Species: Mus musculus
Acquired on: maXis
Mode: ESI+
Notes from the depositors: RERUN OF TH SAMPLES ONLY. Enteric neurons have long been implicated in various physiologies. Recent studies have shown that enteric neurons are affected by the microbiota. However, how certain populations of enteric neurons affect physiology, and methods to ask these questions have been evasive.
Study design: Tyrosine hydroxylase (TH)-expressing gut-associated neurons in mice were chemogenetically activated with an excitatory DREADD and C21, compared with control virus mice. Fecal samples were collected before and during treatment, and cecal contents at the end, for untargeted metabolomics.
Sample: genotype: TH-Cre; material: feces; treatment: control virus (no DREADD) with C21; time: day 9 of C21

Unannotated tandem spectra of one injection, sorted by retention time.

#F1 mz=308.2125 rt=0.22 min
81.034 (18), 84.080 (100), 85.029 (14), 86.097 (13), 97.026 (24), 98.975 (20), 110.066 (15), 112.112 (37), 114.091 (13), 128.070 (64), 129.136 (29), 130.049 (14), 130.085 (39), 142.048 (18), 142.084 (11), 144.064 (18), 144.980 (15), 146.163 (14), 147.112 (12), 158.994 (15), 170.062 (15), 180.063 (20), 180.102 (17), 194.118 (15), 208.014 (11), 208.060 (14), 210.075 (16), 216.122 (48), 225.124 (55), 226.070 (21), 228.124 (14), 234.130 (11), 246.095 (16), 273.147 (13), 274.126 (15), 292.101 (13)

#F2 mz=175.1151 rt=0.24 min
70.065 (100), 80.052 (5), 82.064 (8), 82.997 (5), 83.057 (8), 84.044 (13), 84.080 (29), 84.959 (7), 86.058 (5), 87.044 (11), 95.059 (9), 97.073 (6), 98.060 (21), 100.077 (7), 102.054 (5), 109.075 (6), 110.069 (9), 112.074 (16), 112.112 (17), 113.070 (27), 114.063 (11), 115.084 (7), 116.069 (14), 116.108 (10), 130.052 (6), 131.014 (7), 136.931 (12), 140.070 (5), 140.107 (21), 148.085 (6), 154.941 (8), 158.079 (10), 159.077 (12), 171.093 (6), 172.950 (7), 173.089 (7)

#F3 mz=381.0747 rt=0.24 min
84.080 (29), 86.096 (10), 96.042 (10), 102.053 (12), 110.068 (23), 112.048 (12), 122.061 (10), 126.056 (13), 128.071 (11), 129.100 (15), 130.050 (9), 130.085 (21), 136.074 (17), 137.072 (9), 140.075 (11), 150.090 (13), 151.082 (8), 156.069 (9), 159.024 (9), 164.106 (9), 168.064 (9), 179.119 (9), 186.113 (12), 191.116 (9), 198.112 (11), 199.106 (8), 200.052 (9), 203.051 (100), 216.121 (11), 225.119 (9), 254.149 (9), 275.178 (8), 297.105 (9), 297.143 (17), 320.194 (19), 338.209 (22)

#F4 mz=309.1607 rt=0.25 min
70.065 (24), 81.033 (26), 84.043 (48), 84.080 (100), 97.028 (39), 98.974 (17), 110.060 (28), 114.054 (51), 116.070 (22), 122.022 (22), 126.053 (48), 127.038 (26), 128.069 (18), 130.049 (35), 130.085 (59), 136.076 (17), 138.055 (21), 142.049 (25), 143.056 (19), 144.064 (32), 147.112 (20), 148.060 (18), 150.089 (17), 161.067 (48), 162.053 (17), 164.070 (16), 170.062 (17), 180.065 (35), 208.060 (36), 225.122 (34), 226.070 (41), 228.084 (35), 237.085 (28), 246.096 (38), 274.091 (45), 292.104 (31)

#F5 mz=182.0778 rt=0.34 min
77.038 (10), 84.080 (4), 91.053 (100), 92.058 (5), 95.048 (43), 97.967 (12), 103.055 (4), 105.042 (7), 107.048 (16), 109.064 (2), 113.963 (3), 118.063 (7), 119.048 (48), 120.051 (3), 121.063 (2), 123.043 (30), 124.047 (3), 136.074 (48), 137.078 (7), 138.053 (3), 147.044 (6)

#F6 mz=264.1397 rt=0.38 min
84.043 (4), 85.027 (2), 86.095 (11), 87.031 (8), 88.036 (3), 98.095 (11), 99.043 (4), 108.043 (2), 110.071 (2), 113.045 (2), 114.054 (4), 126.054 (6), 128.106 (12), 131.057 (21), 132.102 (2), 140.070 (3), 140.108 (5), 144.063 (5), 152.056 (4), 158.081 (3), 164.107 (3), 172.059 (2), 182.116 (21), 183.119 (5), 190.072 (2), 200.127 (100), 201.130 (15), 218.138 (6), 228.122 (23), 246.132 (14)

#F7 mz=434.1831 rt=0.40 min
72.080 (4), 112.112 (4), 127.085 (19), 129.137 (5), 151.086 (3), 155.118 (3), 159.059 (7), 168.112 (4), 169.096 (52), 170.097 (7), 183.110 (8), 201.069 (29), 203.076 (3), 215.086 (3), 222.159 (4), 235.056 (10), 240.172 (9), 246.126 (3), 257.196 (10), 266.098 (9), 267.185 (3), 272.145 (11), 289.166 (7), 304.112 (4), 306.128 (11), 308.205 (3), 323.155 (16), 324.158 (4), 347.160 (4), 374.167 (13), 375.163 (5), 389.162 (3), 392.179 (18), 416.177 (14), 417.174 (6), 434.189 (100)

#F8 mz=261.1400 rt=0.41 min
86.096 (17), 87.032 (11), 98.096 (7), 110.096 (7), 114.055 (7), 117.019 (5), 128.107 (11), 131.000 (6), 131.058 (13), 137.044 (5), 139.061 (7), 144.064 (7), 164.067 (5), 167.023 (7), 182.114 (14), 190.073 (5), 197.021 (8), 200.127 (100), 228.121 (22)

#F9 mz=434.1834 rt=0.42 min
112.038 (4), 112.112 (5), 127.086 (16), 146.025 (3), 151.084 (7), 159.058 (9), 169.096 (53), 170.101 (6), 183.111 (7), 193.044 (4), 198.159 (3), 201.069 (35), 202.071 (6), 203.078 (3), 218.097 (4), 222.160 (6), 235.057 (8), 240.171 (7), 257.198 (10), 266.096 (5), 272.141 (9), 289.168 (5), 301.169 (3), 304.112 (3), 306.127 (9), 308.211 (3), 323.156 (14), 324.158 (5), 347.157 (3), 374.167 (11), 392.176 (15), 393.182 (4), 406.191 (3), 416.178 (10), 417.167 (4), 434.188 (100)

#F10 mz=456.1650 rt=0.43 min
84.079 (3), 136.076 (3), 220.107 (3), 220.142 (3), 279.176 (14), 301.120 (3), 345.138 (7), 371.114 (5), 390.213 (8), 391.207 (6), 438.153 (6), 456.171 (100)

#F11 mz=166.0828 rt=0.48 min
77.038 (10), 84.959 (19), 91.054 (4), 93.069 (5), 95.048 (7), 103.053 (75), 104.057 (4), 105.045 (4), 107.048 (3), 120.080 (100), 121.083 (5)

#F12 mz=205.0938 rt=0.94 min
91.054 (6), 115.053 (14), 117.060 (14), 118.064 (100), 119.067 (7), 130.064 (17), 132.079 (15), 142.064 (14), 143.074 (23), 144.080 (40), 146.059 (73), 147.064 (6), 159.092 (14), 170.060 (9), 176.981 (5), 188.069 (5)

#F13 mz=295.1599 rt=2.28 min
84.079 (5), 95.060 (8), 101.059 (5), 133.076 (11), 158.924 (8), 195.111 (78), 196.111 (12), 236.909 (5), 295.164 (100)

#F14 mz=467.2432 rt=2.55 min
84.081 (8), 129.103 (6), 136.074 (7), 143.114 (4), 191.119 (7), 252.171 (5), 317.687 (4), 318.220 (10), 319.217 (6), 320.198 (6), 354.871 (5), 362.210 (23), 363.206 (8), 371.131 (4), 380.221 (6), 381.219 (4), 381.245 (4), 382.223 (4), 423.264 (14), 425.238 (12), 426.240 (5), 467.250 (100)

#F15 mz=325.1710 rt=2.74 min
70.064 (1), 101.060 (1), 124.062 (1), 125.070 (5), 126.054 (5), 138.076 (2), 163.084 (2), 189.101 (1), 207.111 (21), 208.112 (3), 209.115 (1), 225.122 (22), 226.129 (3), 260.932 (1), 262.141 (1), 307.164 (5), 308.169 (2), 325.175 (100)

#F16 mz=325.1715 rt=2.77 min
83.047 (3), 84.081 (3), 120.079 (4), 125.071 (7), 126.056 (7), 129.103 (4), 146.092 (3), 163.087 (3), 207.112 (16), 208.116 (3), 215.138 (3), 225.123 (27), 226.123 (6), 234.937 (3), 307.162 (7), 323.141 (3), 325.174 (100)

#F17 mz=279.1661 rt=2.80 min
84.960 (7), 86.097 (6), 103.052 (12), 120.079 (100), 121.085 (15), 202.046 (5)

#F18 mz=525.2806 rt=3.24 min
85.082 (5), 86.094 (7), 215.138 (4), 525.288 (100)

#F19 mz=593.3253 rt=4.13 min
325.155 (2), 343.165 (64), 344.173 (100), 345.175 (16), 346.179 (3), 468.250 (20), 469.255 (17), 470.261 (5), 591.319 (6), 593.333 (33)

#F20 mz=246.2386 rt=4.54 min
70.063 (4), 84.959 (4), 88.075 (13), 102.091 (6), 106.087 (10), 124.085 (9), 148.086 (5), 184.205 (6), 228.229 (17), 246.241 (100)

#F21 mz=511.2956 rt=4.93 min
159.115 (5), 465.249 (9), 511.302 (100)

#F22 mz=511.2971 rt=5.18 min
509.285 (5), 511.303 (100)

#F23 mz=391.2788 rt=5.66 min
93.069 (6), 95.085 (8), 105.070 (7), 107.084 (13), 119.083 (9), 121.100 (9), 131.085 (10), 133.100 (17), 135.116 (8), 145.100 (71), 147.115 (17), 149.131 (27), 157.101 (8), 159.116 (22), 161.133 (16), 173.130 (9), 183.115 (7), 185.133 (8), 187.147 (12), 197.130 (6), 199.147 (34), 201.163 (22), 211.147 (7), 213.163 (27), 215.178 (22), 227.178 (10), 245.155 (9), 259.168 (6), 309.258 (100), 310.262 (20), 319.242 (8), 327.266 (13), 337.251 (22), 355.262 (53), 356.266 (13), 373.275 (7)

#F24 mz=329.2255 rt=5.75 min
123.080 (6), 265.131 (8), 329.228 (100)

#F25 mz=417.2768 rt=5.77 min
91.052 (2), 104.060 (1), 107.085 (4), 119.085 (36), 120.088 (4), 133.064 (1), 135.079 (3), 354.894 (1), 417.282 (100)

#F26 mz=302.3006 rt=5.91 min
102.090 (4), 114.918 (5), 131.000 (4), 149.016 (4), 218.923 (5), 284.293 (13), 302.305 (100)

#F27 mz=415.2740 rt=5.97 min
173.044 (28), 221.152 (45), 247.168 (35), 357.281 (100), 358.288 (39), 395.230 (26), 413.235 (33)

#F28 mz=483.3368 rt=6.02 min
188.919 (29), 435.242 (26), 437.260 (100), 438.261 (44)

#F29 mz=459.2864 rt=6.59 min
95.084 (6), 145.100 (4), 149.094 (21), 175.147 (6), 177.163 (9), 185.131 (6), 189.159 (4), 231.139 (6), 233.152 (8), 339.229 (4), 341.229 (4), 401.287 (13), 402.290 (6), 439.315 (4), 459.293 (100)

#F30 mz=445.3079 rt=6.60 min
149.095 (7), 149.131 (6), 159.116 (11), 173.129 (5), 189.163 (7), 407.332 (6), 425.343 (5), 445.312 (100)

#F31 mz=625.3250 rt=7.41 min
393.971 (2), 413.977 (2), 455.990 (2), 475.991 (3), 477.990 (3), 540.006 (13), 541.005 (2), 558.016 (4), 622.029 (100), 623.032 (24), 625.334 (4)

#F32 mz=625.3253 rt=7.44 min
393.970 (2), 475.992 (3), 477.989 (5), 540.006 (11), 558.018 (3), 622.029 (100), 623.032 (26), 625.333 (3)

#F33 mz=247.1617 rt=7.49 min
83.059 (6), 115.026 (5), 124.086 (100), 125.089 (15), 148.087 (29), 165.116 (6), 206.137 (6), 212.143 (6)

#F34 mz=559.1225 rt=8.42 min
223.074 (77), 225.056 (93), 357.069 (78), 519.149 (100)

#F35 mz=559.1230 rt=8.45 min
268.998 (97), 283.258 (100)

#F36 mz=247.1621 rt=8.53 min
83.059 (5), 116.966 (5), 124.086 (100), 125.088 (7), 148.085 (22), 165.111 (11), 221.144 (3)

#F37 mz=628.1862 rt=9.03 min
73.045 (11), 80.947 (12), 223.064 (59), 266.996 (12), 281.051 (16), 285.006 (19), 299.063 (34), 341.040 (12), 355.069 (100), 356.073 (36), 358.059 (11), 360.029 (20), 371.100 (12), 625.027 (19), 625.347 (17)

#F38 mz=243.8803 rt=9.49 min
107.058 (5), 115.963 (12), 124.086 (100), 133.972 (7), 148.086 (33), 165.110 (7), 210.883 (6), 228.891 (9)

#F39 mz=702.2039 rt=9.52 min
123.040 (7), 149.045 (13), 167.054 (10), 184.887 (7), 223.062 (43), 224.063 (9), 225.042 (16), 281.051 (20), 284.817 (8), 285.009 (24), 286.009 (10), 297.082 (7), 299.062 (38), 300.060 (15), 341.015 (20), 355.069 (100), 356.067 (16), 357.070 (15), 359.026 (32), 360.030 (14), 361.025 (7), 362.023 (9), 371.096 (29), 372.097 (8), 373.090 (13), 429.090 (20), 430.085 (8), 431.090 (8), 485.195 (7)

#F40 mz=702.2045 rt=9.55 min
149.045 (20), 223.061 (23), 224.065 (19), 266.997 (28), 281.054 (29), 285.007 (21), 297.081 (17), 299.063 (16), 300.060 (39), 341.018 (44), 355.074 (100), 356.070 (24), 357.067 (15), 359.032 (29), 371.106 (33), 372.102 (14), 429.088 (33), 430.082 (20), 446.714 (17)
